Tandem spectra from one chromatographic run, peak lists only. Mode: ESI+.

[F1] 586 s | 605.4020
605.405|999
225.078|324
200.956|225
493.274|149
494.290|124
226.945|102
336.927|91
217.938|68
235.162|66
281.145|66
546.375|61
240.236|58
244.923|58
315.176|58
603.394|58
299.133|56
314.875|56
315.239|56
324.866|54
146.986|52
309.229|52
326.073|52
547.359|52
352.894|51
216.922|50
547.303|50
163.144|49
511.882|48
603.466|47
243.952|46
413.293|44
522.600|44
158.964|43
495.278|43
501.418|43
279.120|42

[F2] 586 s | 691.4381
691.440|999
226.950|685
200.956|443
466.532|369
251.098|333
631.427|323
689.483|320
216.927|310
336.921|298
158.963|236
282.886|210
255.150|194
281.192|191
150.125|188
467.559|184
418.899|178
688.466|178
205.088|175
269.101|171
353.924|171
520.873|171
279.193|168
330.884|168
655.761|168
352.894|162
280.888|158
407.158|158
430.901|158
268.947|155
291.194|155
372.898|155
218.953|152
252.104|152
689.552|152
326.181|149
405.217|145

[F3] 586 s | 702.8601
226.950|999
362.926|328
294.939|271
158.967|179
430.918|174
667.077|102
176.974|96
264.948|96
228.956|90
391.328|90
326.177|89
646.468|89
280.898|87
432.879|85
385.234|83
336.919|76
682.950|76
700.485|76
346.211|75
434.251|75
277.138|71
674.448|71
700.416|70
366.904|68
452.999|68
428.114|64
489.405|64
291.224|63
529.479|63
227.945|61
307.140|61
310.866|61
531.473|61
637.497|61
429.115|59
467.519|59

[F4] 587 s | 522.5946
522.597|999
225.073|196
320.872|188
185.892|185
162.940|177
169.190|168
272.138|166
463.320|160
421.326|157
463.286|155
385.070|146
288.940|144
519.824|144
263.156|138
455.323|138
111.077|135
200.951|132
517.802|130
317.906|124
195.098|121
250.870|121
353.182|116
166.162|113
95.082|110
184.981|110
457.351|102
520.482|97
184.896|94
408.899|94
433.347|91
442.974|80
282.217|72
464.842|72
461.375|69
459.379|63
447.737|61

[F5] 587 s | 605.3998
605.400|999
225.073|192
546.380|129
200.952|113
207.067|113
226.083|111
493.267|108
545.386|97
433.265|87
281.141|79
200.985|62
549.330|62
603.412|57
433.250|53
336.933|52
294.129|50
197.077|50
173.080|48
546.451|48
466.530|47
158.970|46
371.861|46
151.073|45
266.966|45
602.377|45
152.084|44
286.829|44
378.944|43
488.838|43
226.954|42
240.193|42
333.121|42
208.060|41
365.921|41
268.151|40
479.824|40

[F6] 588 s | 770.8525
226.953|999
362.925|770
430.906|439
265.966|348
200.952|304
294.944|297
486.355|199
184.067|192
242.931|192
277.115|189
310.035|189
316.930|189
514.294|186
433.198|179
185.084|175
227.957|175
431.795|172
254.146|162
270.974|162
367.037|159
218.920|155
635.424|155
184.205|152
426.949|152
596.877|152
243.941|149
355.212|149
261.142|145
288.166|142
351.299|142
573.886|142
465.014|138
158.963|135
295.947|135
702.846|135
362.984|132

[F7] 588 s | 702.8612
226.952|999
362.923|534
158.968|240
393.307|225
294.940|192
297.068|186
311.189|181
226.919|164
270.981|164
466.551|158
131.071|156
438.508|146
538.044|146
234.887|143
410.268|143
243.945|140
244.982|133
221.143|130
439.825|130
200.957|128
235.192|128
360.864|128
159.969|125
228.953|120
389.146|120
416.889|120
432.883|118
388.848|112
430.903|112
519.883|112
540.406|112
306.868|110
363.162|110
467.541|110
514.664|110
565.332|110

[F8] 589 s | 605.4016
605.398|999
225.077|562
200.952|214
207.062|147
545.381|130
433.256|105
158.961|96
179.071|94
493.276|86
299.146|77
145.103|72
336.923|67
602.417|65
438.833|64
400.885|63
235.144|62
105.069|59
432.247|59
265.956|55
329.156|55
364.931|55
266.963|54
281.135|53
494.282|53
300.158|52
321.117|51
365.924|49
543.426|49
411.272|48
421.346|48
489.427|48
603.460|47
211.783|45
393.303|44
407.254|41
431.278|41

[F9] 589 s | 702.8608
226.952|999
227.951|184
362.925|166
294.943|160
158.969|159
295.941|106
498.823|106
218.917|102
467.527|100
526.816|97
591.845|97
701.316|97
419.249|95
569.432|95
228.957|93
334.273|93
393.303|91
336.862|89
394.310|89
305.204|87
447.892|86
663.796|86
421.906|84
505.871|84
294.859|82
433.044|82
500.246|82
466.529|80
436.085|78
200.952|77
411.882|77
239.965|75
329.127|75
473.402|75
123.083|73
430.909|73

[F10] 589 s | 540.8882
200.954|999
226.954|252
173.072|209
418.365|206
279.123|202
223.094|198
201.955|195
507.416|195
312.179|191
269.868|184
447.366|184
135.009|180
158.961|177
312.957|173
539.291|173
329.199|159
364.190|159
537.592|159
503.380|155
252.882|151
538.617|151
356.879|144
158.966|141
471.335|141
292.880|137
324.823|137
227.963|126
413.248|126
268.937|123
443.384|123
407.214|119
474.312|115
473.398|105
200.990|47

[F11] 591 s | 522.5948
522.593|999
320.882|310
249.073|254
184.892|250
455.307|238
205.941|216
390.325|212
460.390|212
176.082|204
349.273|193
110.102|189
270.987|185
249.155|182
309.170|178
195.137|174
462.361|174
519.424|174
184.984|170
225.072|170
157.092|166
150.122|163
519.474|163
411.312|155
252.876|151
254.892|151
360.852|151
386.274|151
270.319|148
464.507|140
483.536|136
336.928|129
509.777|125
249.108|121
249.963|121
433.243|114
481.272|98

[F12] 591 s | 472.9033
200.952|999
471.314|257
135.002|191
265.959|191
137.052|183
471.357|180
270.977|168
100.075|166
204.069|166
407.270|163
249.153|154
129.989|143
181.053|140
258.022|140
203.106|137
379.913|137
149.081|131
412.225|131
158.959|128
248.173|128
471.240|128
268.943|126
417.214|123
197.972|120
272.050|117
269.858|114
471.067|114
226.953|111
409.321|108
290.905|106
335.224|97
281.141|88
470.316|68
230.923|57
369.232|51
470.531|51

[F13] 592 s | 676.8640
200.953|999
336.925|622
265.100|274
270.975|250
226.953|215
201.960|189
132.988|186
640.930|186
187.153|183
158.967|168
337.857|162
294.945|156
265.969|153
401.337|153
673.415|153
243.942|147
247.093|147
359.924|147
430.921|147
414.314|141
514.891|141
606.813|141
320.854|139
404.904|136
540.893|136
309.195|133
382.883|130
394.275|130
280.898|127
315.158|127
658.415|127
518.107|124
651.793|124
675.333|124
271.047|121
338.849|121

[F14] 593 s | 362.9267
150.127|999
243.198|968
158.965|935
122.083|920
97.101|888
193.036|888
91.054|856
226.947|825
163.108|761
344.322|761
184.892|698
227.954|698
230.061|698
257.198|666
257.106|634
145.084|587
160.963|555
349.169|555
114.116|254

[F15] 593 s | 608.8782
200.953|999
606.403|267
336.925|205
605.399|173
226.959|154
335.155|136
268.941|134
605.418|134
543.371|131
362.931|129
202.959|127
393.292|122
270.974|120
494.285|117
214.083|110
285.951|108
551.258|108
202.982|106
291.204|104
312.869|104
356.834|104
132.990|101
205.088|101
298.923|101
547.406|101
318.893|99
252.873|97
444.928|97
385.262|94
606.646|94
197.969|92
200.762|92
265.957|92
269.852|92
158.964|90
198.993|90

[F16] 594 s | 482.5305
482.531|999
480.550|746
254.290|216
464.522|195
142.958|160
253.145|160
258.282|132
184.167|130
210.996|121
228.950|114
351.176|112
145.963|109
230.250|109
116.057|107
140.957|107
286.314|107
232.927|105
345.183|105
367.198|100
369.195|100
418.219|98
405.193|95
203.030|91
247.988|91
280.875|91
428.345|88
226.251|86
395.149|86
362.825|84
280.055|79
315.246|77
269.136|74
282.304|70
479.859|65
227.258|58
255.134|56

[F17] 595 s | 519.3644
519.366|999
407.237|284
158.963|68
248.941|68
200.948|65
295.119|63
277.131|60
265.965|59
159.967|58
109.972|54
123.076|53
249.919|53
461.309|53
517.377|53
177.048|51
184.889|51
481.351|51
314.974|49
121.102|48
383.233|48
368.212|46
280.895|45
373.228|45
517.318|44
161.089|43
226.961|43
327.180|41
408.238|41
349.172|40
451.323|40
478.299|39
459.434|38
271.328|37
517.456|37
297.170|34
402.297|34

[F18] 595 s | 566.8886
226.951|999
158.964|716
351.236|149
362.844|147
265.190|145
211.129|136
294.940|136
184.897|127
350.237|123
197.977|120
270.984|118
236.151|116
343.225|116
466.532|116
352.905|112
429.263|112
565.360|112
319.195|107
365.221|103
399.385|103
362.919|100
365.061|100
564.587|100
218.917|98
565.322|98
297.946|96
394.836|91
228.950|85
294.876|85
312.327|85
90.974|82
216.003|82
330.251|76
369.998|74
393.319|74
322.871|69

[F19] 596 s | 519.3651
519.362|999
407.240|401
408.240|112
517.387|75
516.438|58
517.352|52
296.128|45
514.970|41
134.998|40
107.965|39
243.936|37
196.019|37
222.108|37
250.164|37
301.166|35
419.240|35
436.163|34
517.276|34
410.356|34
511.296|34
517.452|34
207.105|33
459.417|32
252.869|32
176.087|31
333.164|30
463.293|30
294.848|30
407.305|30
457.362|29
305.165|28
190.920|28
259.029|28
295.113|28
323.142|28
349.168|28

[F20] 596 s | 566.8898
226.952|999
158.965|766
294.938|318
227.954|211
90.978|141
184.897|141
186.894|141
221.113|141
368.895|122
363.078|120
211.125|113
383.201|109
200.949|100
283.284|100
564.833|100
158.808|98
526.400|98
402.843|94
564.649|94
565.292|94
282.317|92
123.939|90
230.923|90
216.928|87
455.305|87
564.563|87
565.330|85
159.969|83
272.920|83
349.276|83
282.939|81
294.859|81
411.025|81
476.298|81
300.303|79
294.172|75

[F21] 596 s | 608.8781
200.953|999
336.919|279
521.367|184
193.122|179
606.431|176
129.991|170
253.882|147
268.949|144
293.207|141
320.871|141
226.955|138
424.304|138
554.818|138
227.960|135
410.190|135
389.134|130
485.292|130
588.440|130
589.324|130
370.123|127
321.131|124
539.346|124
250.898|121
420.855|115
336.806|112
259.206|107
415.828|107
546.366|107
606.388|107
158.966|101
201.959|101
216.184|101
542.943|101
294.855|98
606.467|95
270.977|92

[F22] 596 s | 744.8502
200.950|999
404.915|365
336.926|346
472.893|251
270.980|233
742.505|215
381.092|205
378.223|199
654.460|199
251.125|193
468.232|190
677.447|181
289.247|178
415.382|178
268.971|175
405.849|175
466.530|175
742.782|175
538.228|165
150.127|162
158.966|162
265.960|162
542.910|162
594.000|162
184.072|159
243.063|153
288.922|150
226.950|144
294.937|144
558.001|144
683.750|144
742.587|144
90.972|141
407.241|141
219.102|138
270.859|138

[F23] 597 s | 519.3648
519.362|999
517.368|290
517.337|210
407.243|194
335.128|157
277.104|155
271.317|141
231.152|139
375.279|139
107.969|132
407.188|130
357.069|128
251.124|125
316.196|114
332.009|114
285.145|112
191.065|110
460.415|110
516.361|110
317.135|107
216.916|105
247.123|103
287.871|100
269.893|98
297.118|96
319.225|96
410.298|94
499.399|94
517.438|94
122.981|91
252.865|91
370.843|89
408.239|89
503.321|89
337.855|84
457.170|84

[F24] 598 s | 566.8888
226.950|999
158.965|454
565.320|121
228.953|102
90.975|100
165.091|100
309.183|97
363.240|95
140.956|90
185.083|90
362.323|87
427.947|87
227.955|85
275.942|85
294.935|85
296.856|85
230.932|83
371.698|83
307.149|78
282.279|77
525.094|77
335.215|75
295.108|73
385.217|73
280.893|71
372.097|70
360.870|66
292.920|65
277.187|63
521.229|63
294.868|61
230.965|58
466.261|58
160.909|46
268.231|41
563.873|32

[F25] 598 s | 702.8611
226.952|999
700.469|899
158.962|447
362.925|320
430.910|244
588.376|213
294.942|206
160.979|182
227.957|182
216.923|140
349.190|121
434.896|121
455.270|118
524.068|118
449.834|114
279.112|111
429.851|111
200.947|109
228.952|109
265.968|109
363.926|109
359.990|107
502.352|107
618.840|107
297.674|104
444.192|104
135.000|102
270.970|102
311.149|102
376.198|102
447.259|102
320.158|99
349.930|99
435.091|99
611.899|99
633.531|99

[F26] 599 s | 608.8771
336.931|999
200.954|838
226.955|299
540.886|294
269.959|275
249.160|261
243.942|215
270.979|200
216.916|154
150.127|152
456.844|152
404.817|147
370.319|142
510.842|135
338.925|133
543.356|133
262.152|130
338.973|128
356.860|128
405.850|128
393.299|125
521.308|125
250.186|123
379.901|123
404.915|123
469.910|123
582.893|123
379.223|121
472.946|118
287.025|116
257.073|113
374.918|113
472.898|113
268.944|111
605.500|111
294.948|109

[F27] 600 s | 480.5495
480.551|999
254.290|57
345.211|57
270.310|55
242.305|53
256.302|51
129.984|48
309.125|48
240.916|46
216.921|44
236.993|44
158.967|43
179.066|42
226.961|42
286.314|42
253.113|41
441.313|41
345.035|40
365.225|40
435.413|39
478.714|39
478.579|36
301.147|35
391.274|34
156.943|34
243.946|34
421.278|34
464.512|34
228.989|32
261.075|31
465.525|31
258.986|29
267.064|29
343.156|29
478.540|29
434.259|27

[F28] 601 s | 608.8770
200.953|999
336.937|459
226.953|336
158.966|165
135.003|155
143.085|139
407.275|137
447.910|134
103.015|132
294.936|132
434.898|132
270.986|130
321.204|123
265.113|121
446.420|121
605.470|121
227.958|118
243.943|118
552.315|116
335.148|114
451.831|111
201.966|107
358.836|107
202.965|104
406.966|104
242.922|102
320.869|102
606.372|102
266.963|100
606.499|97
546.391|95
607.328|95
281.920|93
343.274|93
593.406|93
361.235|88

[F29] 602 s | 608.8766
200.953|999
336.924|225
226.949|223
225.075|213
378.926|164
571.470|140
201.965|137
249.183|137
293.149|132
295.167|132
129.985|130
413.280|125
135.003|120
362.927|120
446.907|120
265.975|118
458.862|118
605.429|113
607.301|113
123.941|110
270.987|110
394.314|110
407.246|108
475.439|108
123.039|105
158.967|103
239.121|103
271.088|103
345.008|103
151.070|98
476.329|98
338.222|95
467.540|95
420.839|91
536.835|91
607.341|91

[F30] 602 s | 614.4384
614.438|999
271.971|337
502.304|279
273.071|220
197.980|203
294.941|190
149.017|187
200.955|187
327.918|187
511.314|187
150.130|180
341.211|180
282.946|177
385.249|177
337.180|174
192.919|170
243.944|170
239.148|167
557.362|167
413.248|160
270.951|157
280.184|154
174.951|151
270.974|151
364.897|151
456.823|147
320.882|141
216.925|134
236.127|134
363.177|134
383.883|134
340.899|128
532.257|128
226.955|124
265.099|124
558.340|121

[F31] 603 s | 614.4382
200.954|999
514.904|832
226.954|777
291.152|766
531.847|710
231.071|655
90.976|644
379.920|622
320.861|599
336.923|566
426.212|555
480.546|555
486.300|555
271.986|533
274.180|533
612.416|533
349.238|522
262.877|500
234.904|488
238.115|488
251.090|488
294.941|488
472.747|488
473.392|488
161.020|466
598.509|466
242.942|444
178.026|433
485.134|433
557.422|433
207.102|422
498.742|422
543.315|411
274.879|400
476.858|400
390.170|388

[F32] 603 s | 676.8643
200.954|999
226.953|314
150.130|263
506.751|167
448.898|161
277.210|159
607.403|159
227.944|153
249.117|147
336.927|147
582.882|147
305.126|144
307.146|144
307.195|144
320.863|144
242.924|141
280.897|139
391.252|139
447.903|139
482.717|136
560.546|136
246.123|127
271.032|127
272.873|127
641.375|127
216.915|125
268.938|125
457.319|125
472.895|125
158.958|122
325.080|122
404.906|122
405.303|122
283.036|119
388.862|119
433.250|119

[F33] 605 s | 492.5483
492.552|999
158.964|425
218.924|252
137.139|245
200.956|235
490.410|214
306.318|207
268.301|180
279.160|173
182.112|166
490.313|166
187.147|162
490.520|162
415.797|159
267.799|152
270.321|152
298.882|152
186.889|149
233.191|142
437.167|142
490.440|138
310.922|131
240.264|128
248.872|124
473.329|124
243.291|114
381.808|114
475.414|114
184.889|111
205.157|111
271.318|111
244.842|107
426.808|83
347.423|66
353.208|66
318.818|62

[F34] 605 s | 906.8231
430.916|999
362.931|397
498.902|328
226.954|296
158.964|293
702.876|261
566.900|214
625.873|211
243.944|202
499.922|202
431.931|199
294.933|189
614.795|180
498.997|167
580.872|167
354.904|164
632.963|164
364.924|161
397.879|161
227.957|154
398.228|154
363.924|148
446.882|148
117.910|145
326.993|145
433.915|142
683.392|139
721.808|139
379.219|135
418.895|135
432.916|135
641.891|135
678.775|135
832.785|135
903.603|135
487.822|132

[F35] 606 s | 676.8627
200.953|999
336.930|500
226.951|198
270.978|191
405.948|175
158.964|171
336.294|164
613.564|153
233.922|139
532.857|137
294.936|126
409.226|126
132.988|123
531.411|121
657.569|121
381.309|119
135.006|117
217.129|112
271.982|112
465.488|110
287.168|108
461.366|108
252.969|105
404.923|105
674.528|105
472.928|103
229.086|101
367.256|101
387.004|101
514.910|101
270.029|97
406.915|97
315.149|94
465.338|92
515.905|92
378.922|88

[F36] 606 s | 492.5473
200.950|999
240.274|763
197.078|698
489.341|677
139.083|666
242.856|644
133.995|634
184.890|623
277.176|590
342.807|590
278.138|537
243.289|515
456.234|494
359.189|483
431.371|483
288.079|473
490.310|473
363.782|462
475.290|462
293.189|451
135.004|430
397.797|430
408.804|430
161.967|419
216.920|419
187.898|408
319.812|408
289.787|387
434.215|376
174.873|365
381.810|365
222.911|354
243.854|333
490.518|333
489.716|322
123.114|311

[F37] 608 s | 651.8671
226.953|999
158.964|450
243.942|280
362.939|257
501.460|222
381.300|206
362.890|193
295.951|186
648.941|183
267.149|180
379.916|177
394.291|177
457.331|177
380.834|173
649.440|170
216.918|167
294.949|157
513.767|154
242.931|151
465.874|151
294.925|148
313.092|141
310.938|135
649.375|129
347.918|122
242.897|119
244.973|119
310.826|119
119.998|116
450.297|116
464.659|116
229.213|103
310.905|100
242.972|96
497.417|96
311.829|93

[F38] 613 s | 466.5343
466.533|999
226.951|57
175.958|36
125.096|35
265.959|33
298.733|33
135.000|32
260.891|32
464.255|30
175.033|29
464.309|28
408.467|27
128.949|25
151.969|25
214.248|24
448.506|24
464.365|23
307.028|22
195.095|22
339.207|21
407.205|21
464.519|21
181.082|20
189.014|20
243.936|20
373.239|20
437.228|20
319.247|19
194.115|19
343.136|18
416.210|18
158.961|17
268.881|17
406.302|16

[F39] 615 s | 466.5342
466.535|999
158.972|82
107.967|80
243.288|73
242.281|49
135.009|45
150.130|40
260.005|39
160.970|38
329.237|35
340.000|34
267.058|33
353.148|33
293.177|32
223.083|31
270.323|31
461.361|31
461.515|31
193.080|30
329.189|30
407.211|30
179.098|29
214.249|23
464.298|23
464.710|18
295.178|15
436.822|15

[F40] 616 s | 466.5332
466.535|999
277.129|43
335.186|40
405.282|40
278.147|39
277.106|39
158.964|38
270.319|37
386.170|37
260.105|35
137.007|33
171.005|33
307.148|33
242.290|30
351.203|30
261.072|30
281.103|30
365.196|30
129.993|28
267.107|28
407.252|28
226.947|27
448.454|27
214.255|26
325.172|26
367.130|26
173.080|24
156.919|21
464.501|21
464.128|20
265.110|19
463.429|18
464.977|18

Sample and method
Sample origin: Acropora yongei
Instrument: maXis
Preparation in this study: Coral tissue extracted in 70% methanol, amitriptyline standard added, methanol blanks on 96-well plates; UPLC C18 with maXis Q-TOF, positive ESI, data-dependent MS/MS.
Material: coral tissue extract
Method: C18 UPLC, positive ESI, maXis Q-TOF
Extract: 70% methanol
Project: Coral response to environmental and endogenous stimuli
